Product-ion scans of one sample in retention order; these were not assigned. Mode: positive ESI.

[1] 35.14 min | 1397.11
# mz|Relative
1286.059|0.22
1306.000|0.19
1323.822|0.14
1325.634|0.39
1331.666|0.15
1342.526|0.33
1345.458|0.27
1351.799|0.18
1359.656|0.32
1360.942|1.00
1361.679|0.36
1364.543|0.64
1365.491|0.19
1368.205|0.47
1371.330|0.27
1376.647|0.15
1378.125|0.32
1379.105|0.25

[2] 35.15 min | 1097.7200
# mz|Relative
881.954|0.53
882.715|0.95
889.659|0.32
974.380|0.80
983.311|0.28
994.797|1.00
995.492|0.46
997.774|0.34
1004.233|0.97
1005.572|0.54
1015.105|0.25
1022.086|0.25
1061.664|0.40
1065.779|0.26
1078.432|0.46
1079.441|0.78
1080.658|0.68
1087.562|0.36

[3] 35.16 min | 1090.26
# mz|Relative
631.513|1.00
632.507|0.57
633.459|0.34
775.347|0.23
776.437|0.17
875.079|0.28
978.484|0.23
979.109|0.15
987.438|0.54
988.479|0.30
989.479|0.14
990.370|0.38
991.203|0.16
996.480|0.35
998.737|0.24
999.677|0.24
1071.016|0.18
1082.061|0.14

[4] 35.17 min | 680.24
# mz|Relative
485.183|0.11
565.754|0.09
567.335|0.11
591.643|0.10
593.453|0.18
599.705|0.14
605.457|0.23
611.748|0.15
619.257|0.13
633.884|0.14
635.352|0.16
637.177|0.11
650.396|0.18
654.377|0.09
661.429|1.00
662.427|0.53
663.375|0.29
664.458|0.12

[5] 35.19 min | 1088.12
# mz|Relative
875.087|0.84
888.839|0.16
892.488|0.18
967.327|0.23
976.019|0.17
984.971|0.28
986.363|0.84
987.551|1.00
988.396|0.78
995.817|0.54
996.863|0.86
997.798|0.13
1001.672|0.12
1007.633|0.18
1011.354|0.13
1050.140|0.13
1056.457|0.17
1069.057|0.21

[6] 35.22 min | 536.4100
# mz|Relative
198.024|0.19
254.154|0.06
265.315|0.06
272.088|1.00
273.175|0.04
380.294|0.31
462.460|0.06
476.450|0.09
508.560|0.06

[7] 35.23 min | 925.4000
# mz|Relative
265.147|0.41
291.346|0.94
335.273|0.95
343.198|0.56
387.176|0.46
397.102|0.53
422.854|0.40
485.291|0.45
513.302|0.35
529.373|1.00
557.316|0.36
661.455|0.39
713.114|0.42
772.508|0.46
819.401|0.43
837.366|0.45
881.637|0.70
907.414|0.48

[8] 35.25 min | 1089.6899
# mz|Relative
631.492|0.97
775.548|0.30
875.227|1.00
876.150|0.50
889.093|0.31
889.756|0.25
967.350|0.19
978.477|0.26
986.527|0.64
987.435|0.76
988.452|0.73
990.531|0.19
995.792|0.25
996.901|0.67
997.710|0.44
998.639|0.28
1070.547|0.28
1071.578|0.34

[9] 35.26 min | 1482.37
# mz|Relative
725.367|0.36
937.319|0.46
1132.827|0.53
1281.633|0.56
1352.895|0.45
1370.233|0.64
1384.727|0.38
1398.984|0.87
1413.953|0.38
1435.512|0.60
1440.064|0.55
1441.150|0.51
1442.054|0.36
1443.381|0.50
1447.756|0.43
1449.589|0.47
1462.254|1.00
1463.116|0.60

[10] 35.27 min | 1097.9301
# mz|Relative
882.369|1.00
883.247|0.54
890.228|0.13
973.946|0.17
975.062|0.14
981.493|0.16
994.921|0.50
996.892|0.13
1004.217|0.14
1005.024|0.11
1036.604|0.11
1037.493|0.11
1059.840|0.12
1064.802|0.13
1066.051|0.25
1078.545|0.25
1079.543|0.22
1080.797|0.31

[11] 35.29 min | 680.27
# mz|Relative
227.162|0.10
542.780|0.13
606.299|0.10
618.997|0.21
620.194|0.11
621.368|0.17
622.670|0.11
623.341|0.13
624.545|0.10
633.212|0.23
635.173|0.16
643.832|0.10
645.144|0.11
649.306|0.14
651.976|0.10
661.295|1.00
662.414|0.56
663.296|0.37

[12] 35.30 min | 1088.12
# mz|Relative
875.066|0.66
875.735|0.24
889.008|0.22
889.795|0.15
892.261|0.15
895.776|0.24
967.297|0.31
986.090|0.22
987.071|0.98
988.028|0.80
995.941|1.00
996.821|0.56
997.715|0.15
1001.913|0.14
1009.894|0.24
1010.826|0.22
1068.669|0.22
1070.379|0.16

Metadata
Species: Prochlorococcus marinus
Acquired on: LTQ XL
Preparation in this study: Total lipid extract of culture; LTQ XL mass spectrometry, positive ion mode.
Method: LTQ XL, positive mode
Material: culture cells
Extract: total lipid extract
Strain: MIT 9215
Project: Prochlorococcus marinus str. MIT 9215 TLE positive mode
Accession: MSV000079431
